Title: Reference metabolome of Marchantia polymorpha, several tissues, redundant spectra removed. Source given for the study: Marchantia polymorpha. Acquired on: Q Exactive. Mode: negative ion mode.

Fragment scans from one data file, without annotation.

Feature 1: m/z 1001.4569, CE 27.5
489.2344|999; 99.0437|730; 1001.4586|630; 101.0230|471; 225.0374|438; 125.0231|378; 71.0123|265; 73.0281|231; 113.0231|192; 89.0231|152; 139.0365|128; 123.0440|117; 83.0125|108; 161.0445|100

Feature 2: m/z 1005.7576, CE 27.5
255.2329|999; 473.3120|687; 431.3018|658; 175.0603|283; 413.2919|203; 83.0125|156; 157.0495|114; 193.0713|60; 458.3497|49; 101.0229|45; 524.1041|28; 91.0387|25; 385.9110|25; 585.7861|25

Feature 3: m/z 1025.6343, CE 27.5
255.2328|999; 480.3097|735; 78.9576|103; 224.0688|84; 530.3009|35; 152.9951|28; 168.0430|19; 1023.3531|18; 102.1122|16; 330.1718|16; 380.1284|16; 959.2684|15

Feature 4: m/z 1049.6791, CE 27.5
255.2330|999; 480.3098|831; 78.9576|132; 224.0688|80; 554.3475|37; 152.9951|23; 242.0798|21; 168.0421|20; 481.3121|12; 256.2358|10

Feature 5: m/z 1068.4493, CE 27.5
1050.4390|999; 1068.4475|872; 127.0501|468; 936.3965|398; 170.0927|329; 212.1399|328; 707.3019|317; 226.1192|258; 153.0661|249; 165.1024|249; 96.0077|225; 299.1371|218; 208.1089|215; 209.0924|186

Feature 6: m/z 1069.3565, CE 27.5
425.1763|999; 1069.3560|696; 747.2641|294; 121.0282|235; 107.0489|167; 211.0756|131; 317.1180|104; 99.0073|84; 1051.3429|76; 350.1176|67; 95.0127|65; 213.0923|53; 113.0234|52; 85.0282|49

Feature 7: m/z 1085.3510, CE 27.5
121.0282|999; 1085.3512|748; 319.1341|573; 763.2621|322; 441.1705|179; 212.0838|107; 99.0075|62; 1067.3405|61; 95.0126|57; 122.0360|56; 113.0229|47; 244.0742|43; 85.0281|37; 139.0025|36

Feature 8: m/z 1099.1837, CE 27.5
285.0405|999; 461.0728|385; 637.1049|204; 286.0433|35; 133.0284|33; 151.0027|32; 175.0392|19; 85.0278|17; 199.0387|15; 284.0328|15; 285.1694|13; 113.0227|12; 327.0509|11; 780.8099|10

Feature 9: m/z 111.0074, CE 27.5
111.0074|999; 67.0175|597; 78.9576|519; 83.0125|53; 55.0175|25; 85.0281|24

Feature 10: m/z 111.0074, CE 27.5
78.9576|999; 111.0074|248; 67.0175|142; 83.0123|22; 79.9561|12

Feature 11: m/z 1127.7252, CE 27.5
305.2490|999; 87.0436|332; 349.2388|202; 287.2375|141; 261.2234|138; 153.0904|118; 139.0752|102; 205.1965|82; 269.2278|44; 651.4736|35; 227.7580|28; 456.5584|28; 97.0645|27; 99.0438|25

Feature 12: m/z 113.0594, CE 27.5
85.0281|999; 57.0331|367; 69.0331|171; 84.0204|167; 113.0591|119; 68.9941|105; 55.0174|77; 70.0283|69; 83.0125|64; 95.0125|59; 71.0123|57; 86.0233|56; 67.0175|39; 68.0128|37

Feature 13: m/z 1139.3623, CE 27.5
693.2784|999; 675.2676|294; 120.0442|244; 279.1140|182; 150.0549|150; 138.0549|134; 633.2578|126; 94.0284|111; 168.0656|105; 239.1186|95; 237.1031|94; 663.2678|83; 446.1717|63; 418.1779|62

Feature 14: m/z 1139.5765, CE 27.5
285.0405|999; 461.0728|433; 133.0282|62; 151.0024|39; 175.0392|25; 199.0394|20; 217.0496|15; 479.0840|13; 113.0231|12; 107.0124|10; 149.0234|10; 241.0505|10; 243.0294|10; 284.0322|10

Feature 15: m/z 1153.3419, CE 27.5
691.2626|999; 659.2365|592; 285.0406|582; 319.1302|354; 461.0730|269; 673.2520|164; 641.2267|147; 120.0441|136; 150.0549|127; 615.2468|126; 392.1618|110; 229.0981|102; 301.1193|88; 374.1513|72

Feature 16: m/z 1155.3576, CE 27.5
285.0405|999; 461.0729|407; 693.2784|226; 661.2526|68; 133.0282|66; 675.2683|56; 279.1140|54; 120.0442|49; 151.0026|42; 643.2411|37; 150.0549|36; 633.2579|31; 138.0549|30; 175.0389|30

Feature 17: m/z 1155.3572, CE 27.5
709.2734|999; 691.2626|605; 649.2518|508; 279.1137|338; 673.2518|338; 641.2262|222; 659.2366|211; 94.0284|207; 631.2411|190; 136.0392|162; 138.0549|154; 617.2257|153; 120.0805|151; 398.1510|142

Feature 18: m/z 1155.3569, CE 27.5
285.0406|999; 461.0729|385; 693.2783|240; 661.2524|75; 133.0282|63; 675.2679|57; 120.0442|56; 279.1140|55; 151.0026|42; 643.2410|41; 150.0550|39; 633.2575|34; 138.0549|33; 94.0284|28

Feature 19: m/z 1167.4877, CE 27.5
693.2784|999; 675.2679|255; 120.0442|230; 279.1140|180; 150.0549|140; 138.0549|123; 633.2587|110; 94.0284|95; 239.1188|83; 168.0656|82; 237.1030|82; 446.1729|79; 418.1770|73; 663.2675|73

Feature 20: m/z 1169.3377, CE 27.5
707.2575|999; 285.0406|798; 319.1300|496; 689.2469|462; 675.2315|325; 657.2213|265; 647.2369|244; 461.0734|239; 671.2387|213; 639.2101|200; 615.2098|148; 229.0981|139; 301.1193|124; 392.1623|124

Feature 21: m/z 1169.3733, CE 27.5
723.2891|999; 691.2626|639; 673.2521|288; 120.0441|201; 319.1302|198; 293.0932|159; 150.0550|142; 705.2777|120; 659.2351|101; 566.2111|93; 337.0827|91; 138.0548|89; 693.2791|88; 661.2508|84

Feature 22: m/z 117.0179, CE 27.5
73.0281|999; 117.0180|179; 99.0073|82

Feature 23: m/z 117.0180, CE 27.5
73.0281|999; 117.0180|175; 99.0074|83; 74.0314|10

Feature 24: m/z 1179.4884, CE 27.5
691.2625|999; 659.2366|545; 319.1302|407; 673.2531|171; 120.0442|151; 641.2276|118; 392.1620|117; 615.2469|115; 150.0548|98; 229.0976|96; 301.1200|83; 434.1731|75; 661.2529|73; 201.1027|70

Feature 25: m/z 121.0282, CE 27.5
121.0282|999; 93.0331|27; 94.0286|20; 108.0202|14; 59.0118|5

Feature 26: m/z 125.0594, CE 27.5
83.0488|999; 81.0331|95; 97.0281|43; 69.0331|40; 125.0594|26; 57.0331|23; 84.0521|14; 67.0175|11; 83.0126|11; 97.0643|10

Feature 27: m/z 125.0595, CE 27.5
83.0488|999; 81.0331|78; 57.0331|30; 125.0594|20; 69.0331|17; 97.0280|17; 84.0522|14; 83.0273|13

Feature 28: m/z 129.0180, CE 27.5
85.0280|999; 129.0180|78; 88.0388|19; 67.0174|18; 73.0281|17; 57.0330|15; 85.0063|13; 72.9917|12; 86.0315|12; 87.0071|12; 101.0232|10

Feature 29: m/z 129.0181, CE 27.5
85.0281|999; 129.0181|61; 85.0064|14; 86.0314|12

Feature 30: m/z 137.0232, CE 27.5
93.0332|999; 137.0233|754; 109.0282|75; 108.0202|33; 81.0332|18; 65.0383|17; 94.0284|17; 94.0363|16; 93.0090|15

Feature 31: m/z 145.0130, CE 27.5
101.0231|999; 57.0332|277; 73.0281|157; 102.0546|135; 145.0131|102; 85.0281|92; 59.0126|70; 128.0344|66; 83.0124|55; 127.0500|50; 71.0487|49; 87.0075|46; 71.0124|45; 115.0027|35

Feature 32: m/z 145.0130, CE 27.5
101.0230|999; 102.0546|805; 128.0341|370; 57.0332|276; 73.0281|161; 145.0130|82; 127.0500|71; 71.0125|62; 83.0123|42; 85.0280|37; 84.0441|34; 109.0393|34; 59.0124|31; 71.0487|25

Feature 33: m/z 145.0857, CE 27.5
99.0801|999; 145.0858|546; 97.0646|18; 101.0593|17; 85.0279|15; 127.0753|13; 143.0702|13; 59.0123|12; 73.0279|12; 83.0487|12; 99.0525|12; 71.0124|11; 100.0836|11; 99.1040|10

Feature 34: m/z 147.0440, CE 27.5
61.9869|999; 59.0124|348; 71.0124|259; 99.0074|182; 147.0444|167; 75.0073|102; 129.0182|46; 89.0231|43; 57.0332|40; 72.9918|29; 87.0074|27; 83.0125|26; 85.0282|18; 84.9919|16

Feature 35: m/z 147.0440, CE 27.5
59.0124|999; 71.0124|555; 61.9869|532; 75.0073|435; 99.0074|263; 72.9917|224; 129.0182|173; 147.0441|144; 57.0331|138; 85.0281|116; 87.0074|115; 89.0230|106; 83.0123|100; 71.0488|85

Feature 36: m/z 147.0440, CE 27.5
61.9869|999; 147.0440|646; 59.0124|364; 71.0124|265; 99.0073|156; 75.0073|104; 57.0332|58; 89.0230|55; 129.0182|46; 119.0491|39; 101.0229|35; 72.9915|26; 87.0073|26; 83.0124|24

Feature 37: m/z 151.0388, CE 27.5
79.0539|999; 107.0489|905; 151.0390|236; 136.0154|135; 65.0383|52; 123.0440|46; 108.0442|40; 80.0571|23; 71.0123|21; 108.0522|20; 66.0335|18; 122.0360|18; 108.0202|17; 107.0777|15

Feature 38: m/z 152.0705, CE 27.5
152.0706|999; 122.0361|662; 123.0447|53; 137.0233|37; 109.0281|34; 124.0151|19; 108.0203|8; 108.0439|8

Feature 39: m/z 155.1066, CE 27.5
155.1067|999; 96.9587|356; 93.0331|239; 111.0438|138; 73.0280|85; 140.0103|83; 83.0488|60; 137.0231|55; 114.0544|52; 137.0960|52; 96.9685|46; 111.0801|46; 78.9576|40; 83.0123|39

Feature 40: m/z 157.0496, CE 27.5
113.0595|999; 127.0024|290; 157.0499|200; 59.0125|192; 95.0487|147; 99.0074|137; 83.0488|94; 58.0047|80; 142.0264|74; 121.0287|72; 71.0126|66; 97.0285|63; 115.0027|57; 69.0334|53

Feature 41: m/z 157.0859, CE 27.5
157.0860|999; 127.0024|597; 59.0124|232; 115.0025|228; 99.0074|207; 85.0281|178; 113.0594|169; 95.0489|153; 71.0123|117; 87.0073|116; 57.0331|99; 83.0489|95; 58.0047|87; 75.0073|64

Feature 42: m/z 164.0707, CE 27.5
147.0441|999; 164.0707|500; 72.0077|369; 91.0539|48; 135.0443|22; 148.0477|22; 146.9979|12; 147.0963|11

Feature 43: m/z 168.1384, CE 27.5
58.0284|999; 168.1386|81; 82.9527|40; 61.9870|24; 126.9026|23; 108.0441|16; 150.0555|14; 122.0604|13; 87.0073|10

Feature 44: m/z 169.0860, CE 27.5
125.0959|999; 126.9024|38; 169.0860|33; 126.0992|24; 151.0394|19; 69.0332|18; 87.0073|17; 97.0280|16; 57.0332|15; 107.0493|15; 139.0391|14; 109.0644|13; 125.1314|13; 127.0387|12

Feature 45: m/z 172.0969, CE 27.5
130.0861|999; 172.0969|138; 93.0331|129; 73.0281|34; 128.1069|33; 111.0438|29; 137.0227|21; 83.0486|18; 131.0898|17; 67.0175|13; 58.0285|12; 130.0473|12; 85.0282|10; 99.0437|10

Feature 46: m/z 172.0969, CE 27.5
130.0861|999; 172.0969|135; 93.0331|86; 128.1069|30; 73.0280|20; 111.0434|16; 131.0897|15; 58.0285|13; 130.1250|12; 83.0489|10

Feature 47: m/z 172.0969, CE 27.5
130.0861|999; 172.0969|119; 93.0331|103; 128.1069|22; 73.0280|20; 67.0176|18; 111.0436|18; 131.0896|17; 58.0284|15; 137.0233|13; 130.0480|12

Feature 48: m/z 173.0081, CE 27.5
85.0281|999; 129.0181|136; 111.0074|85; 93.0331|15; 86.0313|14; 85.0494|13; 173.0080|12; 111.0437|10

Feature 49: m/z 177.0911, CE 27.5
177.0911|999; 59.0124|84; 162.0311|34; 115.0388|31; 101.0232|29; 71.0122|15; 133.0283|14; 99.0072|12; 129.0182|11; 149.0235|8; 75.0069|7; 89.0228|7; 108.0202|7; 73.0280|6

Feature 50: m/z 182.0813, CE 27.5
123.0439|999; 150.0549|716; 138.0549|72; 108.0442|47; 122.0360|44; 182.0812|39; 95.0489|25; 124.0471|23; 96.0441|20; 81.0331|17; 151.0587|16; 93.0331|15; 123.0066|15; 134.0238|14

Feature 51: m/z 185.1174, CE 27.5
185.1174|999; 139.1116|483; 140.8955|203; 59.0124|141; 125.8718|85; 113.0959|59; 57.0332|57; 141.0908|42; 157.8625|25; 69.0331|22; 61.9868|19; 141.0737|18; 97.0645|17; 167.1065|15

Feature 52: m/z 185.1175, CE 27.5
115.0388|999; 185.1175|845; 59.0124|353; 167.1067|143; 140.8954|53; 71.0488|52; 183.1014|36; 71.0124|35; 139.1117|29; 99.0803|22; 125.8719|22; 111.0802|18; 123.0803|17; 115.0061|13

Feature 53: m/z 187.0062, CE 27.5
107.0489|999; 187.0063|400; 79.9559|207; 125.0958|30; 80.9638|25; 108.0522|18; 59.0124|13; 107.0786|13

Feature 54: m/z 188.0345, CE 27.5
144.0443|999; 188.0342|37; 141.8670|27; 145.0477|22; 159.8774|21; 127.0751|16; 59.0124|11; 61.9869|11; 143.0705|11; 144.0917|11; 129.0544|10

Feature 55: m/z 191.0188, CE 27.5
111.0074|999; 87.0073|480; 85.0280|315; 191.0190|113; 57.0332|61; 129.0181|60; 173.0084|26; 67.0175|21; 112.0106|18; 59.0124|14; 73.0281|12; 72.9916|11; 117.0178|10; 154.9974|10

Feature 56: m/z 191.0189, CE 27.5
111.0074|999; 87.0073|485; 85.0281|302; 191.0189|118; 59.0124|60; 57.0332|51; 129.0182|50; 67.0175|26; 112.0108|21; 173.0079|19; 111.0369|14; 130.9971|13; 110.9734|11; 154.9976|10

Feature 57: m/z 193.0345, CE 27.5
59.0124|999; 85.0281|988; 72.9917|907; 113.0231|855; 71.0124|850; 101.0230|651; 73.0281|578; 161.0445|527; 99.0073|299; 87.0073|271; 89.0230|250; 103.0023|247; 97.0281|182; 95.0125|180

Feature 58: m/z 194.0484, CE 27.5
194.0486|999; 79.9559|528; 106.9794|45; 80.9637|23; 75.0073|16; 129.0177|7; 59.0124|6

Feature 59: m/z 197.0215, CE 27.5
101.0230|999; 81.9517|719; 61.9869|715; 71.0124|221; 73.0281|208; 113.0231|187; 79.9557|157; 59.0125|154; 115.0023|154; 96.9685|136; 96.9589|130; 75.0074|112; 81.9600|108; 139.0003|108

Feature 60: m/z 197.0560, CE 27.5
137.0232|999; 197.0563|318; 167.0578|127; 151.0389|122; 96.0076|95; 100.0390|59; 109.0283|58; 138.0319|45; 98.0234|41; 150.0310|34; 182.0211|32; 150.0548|31; 123.0078|27; 154.0861|24

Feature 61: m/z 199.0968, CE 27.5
155.1067|999; 137.0960|86; 199.0969|83; 73.0280|31; 156.1100|26; 135.0804|17; 155.0566|12

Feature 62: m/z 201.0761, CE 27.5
59.0124|999; 157.0860|234; 201.0767|72; 97.0645|59; 139.0759|32; 141.0547|28

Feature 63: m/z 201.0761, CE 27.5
59.0124|999; 157.0860|256; 201.0768|82; 97.0645|66; 139.0752|45; 141.0545|29; 111.0801|15; 95.0492|10

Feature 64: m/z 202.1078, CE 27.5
130.0861|999; 202.1078|467; 71.0124|156; 59.0125|80; 88.0390|48; 99.9242|25; 141.9353|14; 131.0897|12; 130.9425|10

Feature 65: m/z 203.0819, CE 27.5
116.0493|999; 203.0820|603; 74.0233|376; 142.0651|298; 72.0076|185; 159.0918|180; 186.0550|38; 130.0650|35; 117.0527|25; 116.0153|14; 129.0570|14

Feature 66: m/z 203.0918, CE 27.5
203.0919|999; 157.0860|534; 141.0909|394; 59.0124|240; 111.0802|48; 113.0960|46; 185.0812|41; 123.0801|33; 85.0282|31; 113.0228|26; 139.0750|23; 71.0123|20; 83.0488|15; 131.0335|15

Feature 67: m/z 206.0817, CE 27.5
164.0708|999; 147.0441|412; 206.0817|374; 58.0284|348; 91.0540|164; 70.0284|128; 72.0077|62; 59.0124|56; 165.0739|27; 135.0444|21; 162.0914|16; 162.0552|15; 164.0171|13; 148.0472|12

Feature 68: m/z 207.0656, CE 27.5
192.0420|999; 133.0283|400; 207.0656|214; 177.0185|119; 59.0124|117; 105.0332|67; 164.0467|30; 149.0233|27; 193.0453|26; 170.8825|21; 129.0180|18; 147.0284|17; 71.0125|12; 192.1073|10

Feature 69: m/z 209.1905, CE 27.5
209.1905|999; 121.0282|273; 193.1593|37; 61.9868|27; 59.0123|26; 153.1274|20; 120.0202|19; 124.0390|18; 93.0331|17; 173.0444|16; 128.0337|12; 166.9414|12; 96.9584|11; 191.1065|11

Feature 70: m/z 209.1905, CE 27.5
209.1905|999; 121.0283|568; 124.0390|54; 59.0123|44; 120.0201|39; 193.1590|37; 61.9869|33; 96.9584|30; 94.0285|25; 172.8792|24; 173.0441|24; 93.0331|21; 128.0343|20; 166.9419|20

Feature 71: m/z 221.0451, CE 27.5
133.0647|999; 59.0124|652; 159.0442|120; 131.0491|99; 55.0175|95; 221.0452|72; 161.0444|49; 177.0548|42; 203.0339|34; 73.0281|30; 134.0682|27; 124.0389|23; 115.0539|18; 131.0336|18

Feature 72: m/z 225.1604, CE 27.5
225.1605|999; 83.0488|766; 81.0331|155; 207.1498|105; 59.0125|84; 154.1227|78; 89.0230|60; 179.0549|57; 71.0125|55; 96.9586|40; 139.0385|40; 75.0072|35; 165.0547|35; 182.1176|31

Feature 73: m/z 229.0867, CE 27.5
229.0868|999; 122.0360|542; 107.0489|470; 121.0282|211; 154.0259|62; 170.8825|60; 137.0231|58; 123.0445|43; 124.0153|36; 93.0332|32; 185.0598|21; 59.0123|20; 71.0122|20; 108.0202|20

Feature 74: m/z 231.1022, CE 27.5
83.0488|999; 125.0595|595; 107.0489|55; 81.0332|43; 93.0331|43; 189.0913|21; 231.1024|21; 84.0521|20; 126.0626|15; 187.0760|11; 83.0711|10; 213.0920|10

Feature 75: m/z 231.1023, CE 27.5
83.0488|999; 125.0595|630; 81.0331|40; 107.0489|21; 126.0630|14; 84.0521|13; 231.1034|12

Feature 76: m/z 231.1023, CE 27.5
83.0488|999; 125.0595|555; 107.0489|216; 189.0913|55; 93.0331|50; 81.0331|46; 231.1023|31; 213.0915|26; 84.0521|16; 187.0757|16; 59.0124|13; 126.0629|12; 83.0710|10

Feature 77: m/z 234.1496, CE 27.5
234.1497|999; 59.0124|28; 218.1183|28; 219.1260|12; 60.0158|9; 174.0482|5; 179.0704|5

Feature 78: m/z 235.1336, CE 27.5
59.0124|999; 235.1336|355; 163.1118|325; 191.1433|128; 217.1228|25; 95.0487|14; 149.0958|14; 71.0124|11; 147.0805|10; 164.1152|10

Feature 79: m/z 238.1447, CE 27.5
125.0596|999; 112.0754|855; 96.0441|846; 179.0553|706; 59.0124|638; 97.0644|298; 141.0910|246; 161.0447|141; 87.0073|137; 72.0203|106; 168.0653|103; 238.1446|102; 71.0124|76; 110.0598|75

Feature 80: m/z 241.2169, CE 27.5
241.2170|999; 59.0123|13; 162.8378|8; 160.8411|6; 181.0589|6; 125.8721|5

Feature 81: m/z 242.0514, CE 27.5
61.9869|999; 110.0236|74; 138.0266|36; 200.0562|30; 82.0284|24; 196.0333|23; 78.9577|18; 156.0372|18; 137.0234|17; 155.0341|16; 66.0335|14; 152.0345|14; 109.0281|13; 168.0380|13

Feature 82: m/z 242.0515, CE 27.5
61.9869|999

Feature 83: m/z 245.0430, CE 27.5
78.9576|999; 245.0431|740; 152.9948|687; 171.0055|321; 96.9682|92; 150.9790|10

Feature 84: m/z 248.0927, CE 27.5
82.0284|999; 100.0390|588; 248.0926|460; 202.0867|198; 204.1021|113; 98.0233|96; 91.0539|64; 72.0440|61; 59.0124|54; 135.0437|46; 162.0550|23; 70.0282|20; 75.0071|20; 128.0338|19

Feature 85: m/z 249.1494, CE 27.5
249.1495|999; 205.1592|604; 206.1624|29; 189.1277|27; 205.2342|7

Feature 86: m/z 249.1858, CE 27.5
249.1859|999; 59.0123|31; 205.1954|16; 231.1748|11; 142.1695|8

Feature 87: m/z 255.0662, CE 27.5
211.0758|999; 210.0681|990; 255.0663|772; 209.0605|78; 196.0524|57; 212.0795|49; 183.0807|34; 195.0446|25; 75.0073|16; 237.0556|16; 182.0725|13; 194.9276|12; 152.9164|11; 208.0521|11

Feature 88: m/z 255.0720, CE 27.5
75.0073|999; 89.0230|106; 71.0124|77; 59.0124|76; 101.0230|37; 179.0555|27; 113.0230|22; 119.0337|19; 72.9916|10

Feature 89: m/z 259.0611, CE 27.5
215.0708|999; 173.0599|220; 187.0757|214; 67.0175|121; 171.0442|116; 145.0647|93; 169.0649|74; 121.0282|72; 147.0441|62; 143.0491|53; 172.0521|51; 171.0807|50; 216.0743|47; 108.0203|42

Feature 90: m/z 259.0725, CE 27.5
215.0821|999; 171.0918|654; 116.0492|576; 86.0233|546; 92.0491|539; 142.0652|258; 59.0124|251; 96.9681|216; 259.0733|188; 124.0394|182; 94.0285|125; 169.0763|118; 78.9576|101; 72.0076|93

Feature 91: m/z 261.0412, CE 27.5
203.0819|999; 116.0492|537; 261.0414|489; 124.0391|203; 74.0232|184; 142.0650|184; 59.0124|149; 72.0077|122; 159.0916|118; 94.0283|104; 130.0651|101; 225.0643|101; 125.0423|66; 217.0984|46
